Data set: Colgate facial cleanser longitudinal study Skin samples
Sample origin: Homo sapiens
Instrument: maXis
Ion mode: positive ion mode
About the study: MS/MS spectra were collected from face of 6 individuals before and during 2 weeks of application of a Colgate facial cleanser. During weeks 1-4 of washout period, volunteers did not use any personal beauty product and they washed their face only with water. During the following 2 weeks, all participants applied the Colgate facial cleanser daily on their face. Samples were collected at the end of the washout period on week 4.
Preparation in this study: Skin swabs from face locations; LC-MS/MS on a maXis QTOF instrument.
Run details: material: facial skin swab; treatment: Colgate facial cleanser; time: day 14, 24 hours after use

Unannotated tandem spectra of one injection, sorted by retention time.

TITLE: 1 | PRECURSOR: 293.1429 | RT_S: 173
MZ	rel. int.
89.063	229
102.084	233
103.035	222
103.051	212
107.072	178
129.050	195
132.089	226
139.053	441
147.064	387
152.056	205
154.066	215
181.055	270
181.094	260
189.047	308
195.128	154
201.163	215
215.149	178
223.130	157
233.069	999
251.079	637
253.995	161
265.163	175
277.103	222
279.148	188
280.158	250
284.194	154
291.172	147
293.145	862
END

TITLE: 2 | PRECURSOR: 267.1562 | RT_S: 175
MZ	rel. int.
95.050	52
109.100	50
144.106	34
157.060	33
159.076	31
166.138	35
171.089	59
173.056	39
177.039	33
185.115	38
187.080	70
188.076	29
189.056	29
189.088	33
204.081	91
205.080	40
219.104	28
221.088	35
231.142	43
234.094	32
238.896	29
247.128	34
249.114	746
249.147	36
250.112	68
251.194	36
251.235	29
267.156	999
END

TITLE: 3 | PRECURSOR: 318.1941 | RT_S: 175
MZ	rel. int.
89.059	999
127.112	112
131.074	97
133.087	582
153.103	87
159.090	94
167.070	116
175.097	79
177.111	265
182.096	88
189.039	94
193.781	76
195.125	65
197.134	65
221.137	192
222.128	86
238.228	94
239.143	116
241.057	75
249.138	67
263.134	71
265.180	67
283.175	107
284.181	73
285.172	71
294.148	87
301.154	80
302.174	93
END

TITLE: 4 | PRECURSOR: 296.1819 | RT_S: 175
MZ	rel. int.
88.921	76
89.059	549
107.068	254
109.101	138
119.080	48
131.073	122
133.083	999
134.088	148
139.034	112
155.094	138
176.986	150
177.111	743
182.152	108
195.128	94
197.049	70
221.147	130
225.092	72
229.025	112
234.147	116
239.139	142
239.232	164
244.081	94
251.239	60
257.249	126
279.219	90
280.136	68
283.176	86
296.180	406
END

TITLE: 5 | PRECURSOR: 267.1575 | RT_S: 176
MZ	rel. int.
120.078	17
125.022	31
127.073	23
130.126	26
135.084	16
149.094	20
163.148	27
167.073	15
173.064	23
181.074	14
188.075	12
191.102	26
197.021	32
198.072	13
201.045	12
203.066	27
210.197	21
213.007	21
217.091	49
231.131	14
237.104	12
249.109	185
249.151	36
250.110	19
251.116	27
251.802	10
265.142	13
267.156	999
END

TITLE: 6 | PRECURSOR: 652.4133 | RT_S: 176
MZ	rel. int.
89.058	85
131.071	67
133.088	394
175.094	81
177.112	371
181.049	99
192.094	48
195.098	46
237.083	50
247.129	43
249.042	42
258.146	49
274.145	52
283.167	42
299.085	44
365.132	55
393.978	46
428.252	56
467.161	46
473.192	50
591.361	495
592.352	214
630.297	50
635.381	208
636.393	46
637.260	47
650.348	40
652.405	999
END

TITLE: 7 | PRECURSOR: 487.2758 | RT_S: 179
MZ	rel. int.
89.062	230
95.082	187
112.993	200
118.085	204
133.086	575
134.087	339
137.068	223
177.110	256
178.115	289
205.081	164
205.105	378
221.135	171
239.137	184
249.132	279
261.134	253
263.085	168
285.125	342
287.098	184
295.171	158
309.202	177
327.085	246
362.307	214
399.220	191
415.264	237
417.254	168
443.204	223
459.280	864
487.281	999
END

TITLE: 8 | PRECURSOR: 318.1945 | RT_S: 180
MZ	rel. int.
89.060	834
90.060	33
101.059	30
102.068	36
107.067	56
124.076	32
133.087	999
134.088	62
135.101	29
151.097	102
155.101	135
170.056	33
177.112	659
178.119	75
189.132	30
192.095	25
199.127	90
221.139	166
237.137	27
240.083	30
265.154	84
268.121	27
275.200	30
280.132	26
283.178	41
287.096	25
300.179	36
318.199	36
END

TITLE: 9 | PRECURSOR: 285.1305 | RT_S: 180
MZ	rel. int.
97.101	565
111.084	634
163.115	382
205.126	452
207.103	261
212.123	295
213.177	469
243.233	999
245.231	426
249.218	339
253.089	678
257.249	478
267.188	547
268.164	565
268.192	426
269.089	382
269.188	426
271.219	417
283.143	782
END

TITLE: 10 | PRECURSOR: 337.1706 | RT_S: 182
MZ	rel. int.
88.048	175
89.060	326
103.035	142
110.067	119
125.097	151
133.083	290
172.135	148
175.087	173
177.115	234
202.106	112
207.058	112
220.150	164
221.139	117
232.073	178
233.074	434
261.123	274
274.110	106
276.150	135
277.100	232
279.146	146
284.149	115
293.177	126
294.139	182
313.146	144
329.692	101
337.173	999
END

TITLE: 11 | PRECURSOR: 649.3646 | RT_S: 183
MZ	rel. int.
87.058	129
103.034	203
113.064	187
123.046	156
133.097	180
150.050	109
164.040	105
177.112	207
178.104	135
213.109	107
235.119	386
265.161	217
281.192	111
298.198	277
302.129	127
307.159	150
337.112	228
338.198	220
357.105	129
366.129	115
441.277	232
473.285	115
500.081	107
500.287	125
512.263	135
516.343	109
593.378	115
649.365	999
END

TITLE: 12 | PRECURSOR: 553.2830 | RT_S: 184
MZ	rel. int.
115.053	17
115.958	17
165.065	13
179.098	22
182.084	20
207.064	19
211.154	21
215.082	21
221.123	19
225.929	15
274.171	13
283.154	16
299.192	28
302.671	24
303.194	16
309.083	21
338.154	17
342.096	13
359.065	20
365.112	17
403.175	18
433.961	24
528.299	17
533.310	14
542.755	30
547.320	18
551.228	20
553.286	999
END

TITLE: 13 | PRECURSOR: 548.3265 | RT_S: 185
MZ	rel. int.
115.077	102
115.957	106
133.090	159
134.089	102
177.112	137
178.127	116
193.193	102
203.052	130
205.086	91
207.066	162
211.060	84
246.920	96
247.116	111
250.100	81
261.088	94
266.123	114
299.147	111
307.156	162
334.130	119
371.236	81
419.164	99
427.139	81
429.224	83
481.253	81
509.154	94
531.293	165
543.223	86
548.330	999
END

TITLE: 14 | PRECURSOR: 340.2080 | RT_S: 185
MZ	rel. int.
89.059	792
90.062	60
102.068	48
107.070	31
131.073	41
133.085	999
134.088	65
142.095	27
146.092	42
155.100	146
165.104	46
175.099	42
177.113	694
178.115	119
199.128	45
221.141	145
239.146	62
242.144	40
243.149	44
245.129	32
265.172	31
283.173	48
302.134	26
306.219	47
324.224	63
327.206	52
338.112	53
338.196	280
END

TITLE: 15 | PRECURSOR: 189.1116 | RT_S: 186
MZ	rel. int.
97.104	181
125.095	260
145.126	40
167.963	48
171.097	90
172.109	46
173.105	29
189.111	999
END

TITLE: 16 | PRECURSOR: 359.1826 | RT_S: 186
MZ	rel. int.
89.058	999
102.068	375
103.037	319
107.072	295
133.087	923
163.076	593
173.127	347
177.114	381
182.121	274
189.163	302
191.090	260
201.154	416
202.111	270
210.115	375
228.184	309
229.163	246
234.112	281
240.158	437
249.183	385
267.192	434
277.100	302
279.144	399
283.171	291
324.224	780
325.211	406
342.223	559
357.189	347
359.179	736
END

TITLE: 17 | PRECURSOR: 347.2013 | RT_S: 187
MZ	rel. int.
89.058	740
103.007	212
103.039	999
103.064	184
133.089	337
147.063	196
147.099	270
148.108	294
163.071	270
165.166	349
167.081	192
177.110	529
183.055	270
184.103	353
187.100	235
227.100	266
236.117	235
239.150	192
251.201	165
265.163	192
291.166	165
297.152	118
327.174	243
329.022	149
330.226	172
339.150	231
345.091	188
345.205	208
END

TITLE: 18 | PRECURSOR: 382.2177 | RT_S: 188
MZ	rel. int.
87.040	129
89.057	255
133.083	549
147.104	64
154.061	75
167.101	65
177.111	485
188.106	70
189.055	190
195.125	74
207.053	146
216.163	70
219.086	73
221.141	83
230.003	69
235.126	69
238.069	73
240.118	106
251.080	81
277.092	104
281.155	81
311.195	106
323.152	68
339.225	73
367.270	68
373.210	175
380.186	93
382.220	999
END

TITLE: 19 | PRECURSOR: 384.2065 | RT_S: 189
MZ	rel. int.
89.058	736
90.059	87
133.085	858
134.087	133
155.100	205
177.112	714
191.093	103
193.121	83
211.110	77
217.112	97
233.070	118
240.133	83
255.075	109
258.057	84
261.138	74
265.168	150
283.180	86
285.188	75
309.183	98
317.054	74
321.137	89
347.155	87
349.151	86
353.219	107
365.190	147
373.216	106
382.218	887
384.210	999
END

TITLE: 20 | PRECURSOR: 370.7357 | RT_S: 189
MZ	rel. int.
89.055	235
90.063	73
103.040	350
133.086	999
144.075	80
146.088	76
155.095	224
163.093	121
171.083	66
175.101	116
177.113	667
178.122	106
188.104	88
191.093	191
195.126	102
199.122	68
207.127	66
211.094	75
221.136	139
228.129	66
235.112	107
239.150	108
240.160	66
247.243	72
283.179	112
333.162	75
369.187	153
369.210	118
END

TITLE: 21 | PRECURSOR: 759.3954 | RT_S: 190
MZ	rel. int.
107.082	26
149.123	23
177.089	26
193.124	21
221.109	20
231.123	22
247.128	20
249.158	26
264.169	23
284.172	23
310.188	26
317.185	21
318.175	20
319.154	22
337.101	24
354.198	19
363.170	24
382.221	20
384.242	61
398.184	86
399.181	20
400.200	225
401.206	50
427.225	20
701.403	25
702.397	49
756.455	32
759.400	999
END

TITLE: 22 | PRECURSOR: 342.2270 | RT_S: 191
MZ	rel. int.
95.084	88
97.098	80
107.084	83
121.105	109
125.088	96
135.114	104
159.101	63
161.132	110
163.072	148
173.133	94
189.115	285
189.167	138
201.171	78
207.163	78
226.186	91
239.197	93
242.147	68
254.172	66
265.164	90
267.198	188
281.084	88
308.234	95
324.224	427
325.180	65
325.214	136
326.228	207
340.204	173
342.224	999
END

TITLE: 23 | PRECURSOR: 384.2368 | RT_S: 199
MZ	rel. int.
123.045	59
131.072	50
175.102	37
177.112	54
201.106	36
237.076	37
243.168	14
267.108	50
284.156	44
296.212	51
301.119	54
301.174	53
305.128	46
307.180	46
309.209	80
327.213	46
347.184	40
349.233	34
366.221	30
377.688	27
377.873	17
380.031	31
381.912	27
382.216	725
382.470	20
384.237	999
END

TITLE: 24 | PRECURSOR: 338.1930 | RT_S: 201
MZ	rel. int.
87.046	47
89.058	65
127.071	32
135.112	48
159.053	67
161.142	53
181.150	9
187.129	44
195.123	23
251.235	50
261.151	56
263.157	45
264.166	37
265.159	15
273.076	41
274.081	50
305.174	34
308.216	43
317.050	30
318.175	51
333.173	36
336.181	60
338.195	999
END

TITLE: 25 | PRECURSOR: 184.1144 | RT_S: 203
MZ	rel. int.
81.070	101
84.945	133
97.974	61
161.096	326
165.090	118
180.107	76
184.117	999
END

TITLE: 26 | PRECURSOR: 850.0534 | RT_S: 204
MZ	rel. int.
125.063	59
131.092	49
141.093	123
145.100	56
155.080	52
175.072	52
175.982	50
178.093	50
192.076	51
201.127	67
207.135	54
219.133	59
236.958	123
241.963	54
248.919	67
261.140	50
263.162	94
299.167	57
317.189	63
431.948	60
451.947	95
537.307	55
543.953	100
675.972	200
676.024	74
808.000	999
809.000	187
850.050	341
END

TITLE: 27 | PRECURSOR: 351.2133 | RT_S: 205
MZ	rel. int.
93.068	76
187.125	85
205.029	53
207.083	57
207.144	92
215.129	56
221.145	44
225.068	78
233.069	58
235.083	67
252.137	139
263.124	54
267.116	39
291.148	45
293.128	52
305.141	53
305.173	63
321.124	55
333.116	45
333.203	81
349.187	40
349.290	55
351.213	999
END

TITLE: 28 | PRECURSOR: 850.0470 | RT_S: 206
MZ	rel. int.
117.062	37
131.087	38
223.124	38
230.126	39
230.922	36
235.135	51
245.938	43
256.966	41
263.163	54
265.140	47
297.186	59
299.928	50
305.177	58
317.931	50
324.938	36
354.201	36
359.220	41
367.211	35
543.964	50
544.955	37
564.981	41
635.957	46
655.965	69
675.977	152
696.004	51
807.996	999
809.001	88
850.044	341
END

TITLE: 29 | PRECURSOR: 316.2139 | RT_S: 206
MZ	rel. int.
109.064	209
149.059	839
172.091	254
197.132	224
201.158	224
205.102	160
205.164	228
209.186	224
211.073	224
212.071	228
223.167	182
224.167	156
225.094	463
241.085	209
251.201	228
279.131	650
280.149	198
282.199	228
287.156	167
296.190	201
297.143	463
298.148	220
298.199	999
299.192	228
300.217	361
314.126	209
314.263	182
316.214	350
END

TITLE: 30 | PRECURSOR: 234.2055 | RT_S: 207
MZ	rel. int.
122.083	22
160.993	30
172.165	13
186.185	61
187.187	20
234.204	999
END

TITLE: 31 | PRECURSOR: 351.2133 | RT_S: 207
MZ	rel. int.
93.069	52
164.097	91
171.116	63
177.119	74
197.084	60
222.077	63
229.145	82
247.096	40
251.038	48
251.202	20
253.164	72
266.159	56
283.156	50
291.129	58
292.162	83
293.137	38
314.195	29
333.181	124
334.169	62
349.175	61
349.209	56
351.213	999
END

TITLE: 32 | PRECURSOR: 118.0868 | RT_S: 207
MZ	rel. int.
117.069	171
117.084	161
118.086	999
END

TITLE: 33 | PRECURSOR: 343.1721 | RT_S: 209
MZ	rel. int.
96.086	33
113.091	30
131.088	23
137.055	18
139.072	21
161.083	24
163.074	36
163.138	21
177.119	25
182.109	27
191.071	30
201.163	22
221.138	21
243.052	23
249.188	36
259.212	26
264.169	22
268.201	26
285.105	27
306.195	28
324.217	111
325.217	22
326.027	18
326.148	21
326.224	15
327.218	14
341.203	44
343.173	999
END

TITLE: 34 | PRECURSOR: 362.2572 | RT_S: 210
MZ	rel. int.
95.085	301
97.103	266
125.091	189
149.097	192
163.074	745
174.137	251
177.127	163
215.183	177
225.112	360
232.188	219
233.199	242
249.190	174
251.197	245
256.229	225
260.148	257
261.146	183
268.213	186
308.165	157
308.211	293
309.215	411
325.204	171
325.237	154
326.189	148
326.233	999
327.243	239
344.245	248
345.246	319
360.302	195
END

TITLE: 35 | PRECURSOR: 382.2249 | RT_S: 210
MZ	rel. int.
95.048	183
115.072	208
177.107	131
193.121	131
195.093	215
207.097	170
215.130	163
219.134	170
256.229	202
263.133	170
267.117	163
268.066	157
283.184	125
292.194	205
303.171	99
310.263	221
322.200	160
335.207	160
336.117	125
336.163	131
345.127	176
348.228	118
363.197	208
364.207	186
365.203	163
370.223	263
380.202	410
382.219	999
END

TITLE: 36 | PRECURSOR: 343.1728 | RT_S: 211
MZ	rel. int.
105.034	191
107.083	161
142.088	144
155.073	142
161.058	180
163.076	572
170.119	161
174.995	178
181.050	255
197.126	147
203.129	266
229.197	153
240.172	211
247.130	150
248.038	194
249.185	158
250.181	144
251.212	178
267.187	386
297.112	252
305.212	158
308.217	272
324.218	322
325.112	153
326.110	155
326.244	400
341.202	186
343.171	999
END

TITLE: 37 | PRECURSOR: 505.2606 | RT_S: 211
MZ	rel. int.
89.058	139
103.074	58
172.093	43
177.050	24
181.049	40
192.055	35
219.097	54
221.143	70
244.138	56
263.173	35
269.156	46
292.023	37
322.107	14
331.166	43
360.194	45
363.177	45
368.191	41
401.229	34
404.228	23
418.992	16
438.959	23
446.184	24
466.968	31
481.262	41
482.263	42
501.064	32
503.281	30
505.258	999
END

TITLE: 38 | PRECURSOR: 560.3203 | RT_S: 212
MZ	rel. int.
81.033	43
89.059	334
90.064	55
95.052	42
117.090	131
131.069	43
133.086	999
134.093	89
135.090	69
161.118	97
175.095	67
177.112	855
178.115	178
199.122	42
219.124	86
221.141	208
237.132	44
239.148	82
243.154	97
265.170	85
327.202	121
353.217	102
371.222	46
421.292	48
503.303	69
547.365	60
549.335	45
560.314	47
END

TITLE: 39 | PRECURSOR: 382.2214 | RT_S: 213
MZ	rel. int.
87.041	176
99.082	191
118.092	115
123.041	130
175.101	102
177.113	102
178.028	130
219.124	181
225.151	138
237.160	168
239.156	199
258.191	87
264.206	140
265.160	107
275.170	92
280.135	115
299.859	48
299.908	38
305.166	92
307.152	133
307.188	130
335.188	140
342.115	102
362.193	61
364.219	148
364.240	135
374.136	115
382.220	999
END

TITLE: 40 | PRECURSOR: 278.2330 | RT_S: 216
MZ	rel. int.
118.087	92
127.018	76
144.035	89
162.111	102
166.096	35
193.085	57
219.097	92
219.178	86
233.153	116
255.039	78
260.105	70
273.125	67
278.233	999
END

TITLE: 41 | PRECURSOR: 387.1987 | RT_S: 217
MZ	rel. int.
101.023	230
137.060	271
161.129	129
171.116	129
179.096	135
188.148	122
194.125	149
209.151	190
211.119	112
258.129	102
299.054	139
303.123	247
303.175	190
308.163	146
311.148	169
321.224	122
325.204	152
326.230	237
334.239	95
336.217	156
352.242	257
353.255	115
363.155	112
370.259	139
371.160	108
385.205	108
385.232	112
387.194	999
END

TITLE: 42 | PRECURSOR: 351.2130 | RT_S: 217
MZ	rel. int.
135.086	126
153.091	154
167.102	162
173.060	114
223.119	83
223.155	28
231.107	111
261.111	114
278.049	162
292.161	149
302.141	111
303.187	172
305.159	56
316.204	167
319.223	73
327.115	99
331.152	129
349.173	185
349.198	364
351.210	999
END

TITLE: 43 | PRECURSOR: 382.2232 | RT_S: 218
MZ	rel. int.
97.103	79
135.118	160
152.106	79
181.087	104
185.116	32
208.023	113
215.133	86
216.128	65
231.148	100
233.119	100
259.136	72
260.166	106
263.029	25
269.154	72
283.144	39
291.195	140
307.194	120
308.183	79
324.209	90
325.193	136
329.198	75
335.179	104
349.210	32
364.071	117
364.121	65
365.192	81
365.228	131
382.222	999
END

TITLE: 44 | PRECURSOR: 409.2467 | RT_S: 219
MZ	rel. int.
98.103	100
133.100	93
137.057	67
177.104	80
205.990	80
215.126	999
216.130	166
239.150	126
251.125	130
253.110	67
259.144	63
260.171	85
290.157	92
293.134	102
295.196	77
303.182	104
304.225	80
326.176	77
345.146	71
347.202	63
357.247	66
358.037	92
391.064	56
391.150	69
391.236	437
392.229	122
407.207	168
407.260	77
END

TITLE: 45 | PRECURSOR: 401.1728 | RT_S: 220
MZ	rel. int.
103.041	418
118.055	410
123.078	515
127.095	544
162.070	634
167.071	403
173.078	410
188.082	447
191.036	224
193.052	544
197.079	418
207.092	709
217.079	388
221.103	373
239.117	418
303.195	559
311.185	246
315.978	701
318.077	365
323.208	388
340.186	380
343.215	328
353.204	365
373.128	239
382.232	365
399.117	283
399.195	999
399.234	477
END

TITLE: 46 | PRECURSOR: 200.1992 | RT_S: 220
MZ	rel. int.
102.091	678
147.119	669
163.105	999
165.161	678
END

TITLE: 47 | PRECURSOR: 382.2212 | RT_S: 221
MZ	rel. int.
125.096	634
160.090	560
191.104	658
197.070	767
198.152	390
207.105	999
209.157	475
221.110	646
233.108	585
243.107	877
245.137	877
247.089	804
251.082	792
268.106	329
275.120	646
284.063	792
290.230	524
291.200	341
318.130	341
329.211	500
344.235	341
349.231	390
357.128	438
363.031	292
363.248	500
364.205	341
367.262	402
380.192	414
END

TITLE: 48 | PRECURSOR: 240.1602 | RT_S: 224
MZ	rel. int.
77.939	48
121.105	132
147.113	142
151.110	118
156.106	140
163.071	85
165.123	291
183.107	103
187.109	81
194.160	144
211.205	120
223.192	92
240.158	999
END

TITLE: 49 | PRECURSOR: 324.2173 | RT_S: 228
MZ	rel. int.
83.044	565
105.068	556
117.067	486
125.099	591
145.097	669
167.143	426
169.102	443
187.132	643
189.130	738
191.148	617
213.164	513
214.108	330
214.138	582
231.173	495
232.190	321
233.197	486
240.152	652
243.231	443
247.240	347
249.177	356
251.199	504
252.155	452
267.197	460
278.207	756
290.187	443
306.223	452
308.144	295
308.225	999
END

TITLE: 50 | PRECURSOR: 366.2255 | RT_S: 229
MZ	rel. int.
95.872	30
184.077	30
191.074	38
202.179	10
228.131	73
235.067	25
251.180	25
278.949	21
290.210	31
291.197	20
293.182	25
301.185	28
310.243	29
328.251	28
347.170	37
364.162	36
364.259	28
366.226	999
END

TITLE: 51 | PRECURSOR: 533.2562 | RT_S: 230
MZ	rel. int.
87.042	51
89.059	401
103.043	52
115.078	55
124.081	42
133.085	999
134.092	40
155.103	45
164.104	64
168.108	38
175.098	99
177.114	684
178.116	37
195.128	51
199.122	113
200.129	41
221.139	349
232.132	40
239.151	66
243.150	78
283.172	44
327.205	58
353.225	54
355.240	39
363.152	36
415.256	40
475.251	60
533.256	334
END
